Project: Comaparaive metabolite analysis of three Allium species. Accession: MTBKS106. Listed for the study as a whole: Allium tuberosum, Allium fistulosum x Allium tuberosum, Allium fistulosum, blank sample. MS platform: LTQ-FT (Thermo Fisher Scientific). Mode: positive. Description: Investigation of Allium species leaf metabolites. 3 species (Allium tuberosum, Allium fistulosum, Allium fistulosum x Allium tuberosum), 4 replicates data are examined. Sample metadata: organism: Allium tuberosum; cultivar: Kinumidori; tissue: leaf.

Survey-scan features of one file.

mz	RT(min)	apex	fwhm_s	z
309.993	2.85	2.8e4	7	-
814.974	2.95	1.6e4	18	1
415.199	2.95	1.4e4	31	-
380.033	2.97	3.0e4	28	-
816.972	3.00	2.5e4	22	-
235.183	3.07	3.5e4	6	-
829.375	3.14	1.4e4	9	-
309.993	3.17	3.6e4	15	1
415.198	3.17	2.4e4	46	-
1080.223	3.17	2.1e4	26	1
830.896	3.17	1.9e4	13	-
1185.656	3.17	1.5e4	72	-
376.039	3.19	1.0e5	15	-
540.614	3.19	6.2e4	6	3
810.955	3.19	5.3e4	7	2
609.241	3.19	5.3e4	102	-
380.033	3.19	3.5e4	23	-
553.932	3.19	3.0e4	26	-
415.450	3.19	2.5e4	9	-
811.942	3.19	2.3e4	9	-
812.923	3.19	2.0e4	9	-
548.272	3.19	1.9e4	22	-
810.321	3.19	1.5e4	28	2
609.220	3.19	1.4e4	32	-
820.405	3.22	1.6e4	10	-
267.951	3.24	5.8e4	15	-
609.314	3.24	2.6e4	22	-
821.899	3.26	1.7e4	28	2
821.409	3.41	2.0e4	27	-
547.937	3.46	1.8e4	56	-
541.283	3.46	1.7e4	46	-
265.954	3.49	6.4e4	38	-
376.039	3.51	1.0e5	12	1
267.951	3.51	7.5e4	15	-
609.231	3.56	1.4e4	43	-
609.314	3.58	2.7e4	13	-
376.040	3.61	9.4e4	6	-
267.952	3.61	5.7e4	9	-
380.033	3.63	3.0e4	26	-
311.002	3.68	6.7e4	24	-
814.973	3.68	1.7e4	12	-
376.039	3.73	8.5e4	10	-
309.994	3.73	5.0e4	19	-
816.971	3.73	2.0e4	12	1
380.033	3.88	3.4e4	25	-
609.313	3.88	2.4e4	34	1
810.321	3.88	1.4e4	19	2
811.377	3.90	3.7e4	75	-
267.952	3.93	4.9e4	9	-
309.004	4.00	6.2e4	32	-
307.994	4.03	1.7e4	15	-
267.951	4.17	5.1e4	4	-
311.991	4.17	1.4e4	21	-
1119.732	4.20	1.7e4	128	-
376.038	4.22	6.4e4	6	-
1254.540	4.32	1.4e4	13	-
376.039	4.35	7.8e4	13	-
307.997	4.37	3.0e4	12	-
307.994	4.39	1.8e4	21	-
380.033	4.47	3.1e4	22	-
376.039	4.54	8.8e4	10	-
236.185	4.54	4.1e4	6	-
265.954	4.57	1.0e5	13	-
540.614	4.57	7.6e4	6	3
267.951	4.57	7.4e4	25	-
570.829	4.57	5.1e4	16	-
811.388	4.57	4.8e4	10	-
309.994	4.57	4.2e4	19	-
1101.667	4.57	3.5e4	55	-
553.932	4.57	3.1e4	12	-
540.605	4.57	2.5e4	7	3
415.449	4.57	2.4e4	9	-
534.939	4.57	2.1e4	9	3
810.822	4.57	2.1e4	9	-
816.971	4.57	2.0e4	25	1
547.937	4.57	2.0e4	37	-
269.948	4.57	1.9e4	56	-
553.254	4.57	1.7e4	37	3
309.986	4.57	1.6e4	7	-
480.985	4.57	1.6e4	52	-
539.624	4.57	1.5e4	18	-
478.988	4.57	1.5e4	40	-
812.923	4.57	1.4e4	56	-
380.033	4.61	3.5e4	13	-
267.951	4.64	5.4e4	24	-
379.039	4.64	1.5e4	109	-
313.993	4.66	2.0e4	9	-
811.377	4.74	2.9e4	13	-
235.176	4.79	1.5e4	7	-
265.954	4.86	5.9e4	30	-
380.033	4.89	2.8e4	12	-
378.037	4.98	7.9e4	10	-
818.998	4.98	4.8e4	6	-
267.952	4.98	4.6e4	10	-
820.996	4.98	1.8e4	9	-
376.039	5.06	9.3e4	21	-
380.033	5.06	2.7e4	10	-
1123.649	5.06	1.7e4	69	-
265.954	5.13	6.8e4	34	-
311.002	5.16	6.6e4	6	1
311.001	5.31	5.4e4	7	-
236.184	5.33	4.8e4	4	-
816.972	5.35	2.0e4	13	-
814.973	5.35	1.9e4	38	-
380.033	5.40	3.2e4	27	-
309.004	5.48	5.6e4	15	-
265.955	5.48	5.1e4	6	-
311.999	5.50	1.8e4	4	-
821.409	5.50	1.7e4	38	2
415.198	5.50	1.7e4	90	-
810.476	5.50	1.6e4	52	1
267.951	5.58	4.6e4	35	-
816.972	5.62	2.3e4	19	-
376.039	5.65	8.7e4	29	1
267.952	5.65	5.7e4	13	-
415.199	5.65	2.0e4	7	2
309.004	5.85	6.4e4	21	-
313.992	5.85	2.1e4	18	-
553.932	5.85	1.8e4	44	-
811.383	5.87	3.5e4	44	-
359.744	5.87	1.4e4	12	-
1080.223	5.89	2.0e4	25	-
309.991	5.89	1.9e4	12	-
1101.732	5.89	1.4e4	6	-
265.954	5.97	5.8e4	13	-
553.932	5.99	1.6e4	7	-
236.185	6.02	4.6e4	10	-
821.410	6.07	1.5e4	35	-
816.972	6.12	1.8e4	12	-
540.949	6.14	4.4e4	11	3
414.045	6.20	3.8e4	7	-
490.176	6.22	6.9e4	7	-
249.206	6.22	3.5e4	7	-
353.084	6.28	9.4e4	9	-
466.159	6.28	2.7e4	7	-
148.060	6.28	2.2e4	12	-
505.085	6.31	1.9e4	7	-
249.206	6.37	7.3e4	23	-
1189.433	6.37	6.8e4	7	1
599.239	6.37	3.1e4	7	-
391.284	6.37	1.8e4	17	-
235.180	6.40	1.0e5	12	-
368.027	6.40	1.0e5	7	-
323.074	6.40	9.0e4	7	-
255.107	6.40	4.6e4	9	-
325.993	6.40	4.5e4	7	-
302.144	6.40	2.7e4	7	-
595.221	6.40	1.9e4	7	-
811.918	6.40	1.6e4	16	-
462.164	6.43	2.8e4	5	-
394.353	6.43	2.3e4	14	-
490.176	6.46	6.9e4	17	-
157.097	6.46	6.5e4	7	-
446.186	6.46	4.6e4	10	-
343.123	6.49	9.9e4	7	-
157.097	6.49	8.2e4	7	-
364.269	6.49	7.5e4	9	-
543.131	6.49	3.6e4	10	-
1495.693	6.49	2.9e4	16	-
381.083	6.49	2.8e4	17	-
390.111	6.49	2.6e4	28	-
1185.396	6.51	6.0e4	7	-
685.212	6.51	2.1e4	10	-
198.185	6.51	1.7e4	39	-
378.025	6.51	1.4e4	23	-
847.292	6.54	8.6e4	9	-
505.176	6.54	7.9e4	10	-
487.165	6.54	7.0e4	7	-
523.187	6.54	6.8e4	9	-
1198.412	6.54	6.0e4	9	2
667.228	6.54	5.7e4	7	-
1189.405	6.54	4.9e4	10	-
1106.377	6.54	3.9e4	7	-
1108.882	6.54	3.1e4	11	-
522.203	6.54	3.1e4	22	-
685.253	6.57	3.6e4	9	-
1027.384	6.57	3.0e4	9	-
1065.311	6.60	8.7e4	14	1
1225.372	6.60	8.7e4	10	2
1044.382	6.60	8.0e4	14	1
315.093	6.60	3.3e4	23	-
195.087	6.60	2.7e4	14	-
207.159	6.60	1.7e4	37	-
702.280	6.60	1.6e4	9	-
205.118	6.63	7.9e4	9	-
1188.426	6.63	7.2e4	7	-
370.083	6.63	6.5e4	14	2
463.130	6.63	6.3e4	30	-
1080.267	6.63	5.0e4	14	-
537.149	6.63	4.3e4	42	-
162.076	6.63	4.1e4	7	-
541.134	6.63	3.5e4	7	-
783.217	6.63	2.9e4	12	-
883.239	6.63	2.6e4	9	-
240.052	6.66	4.6e4	7	-
653.169	6.66	4.3e4	7	-
672.256	6.66	3.8e4	7	-
981.474	6.66	3.0e4	8	2
266.233	6.66	1.5e4	10	-
351.069	6.69	7.0e4	10	-
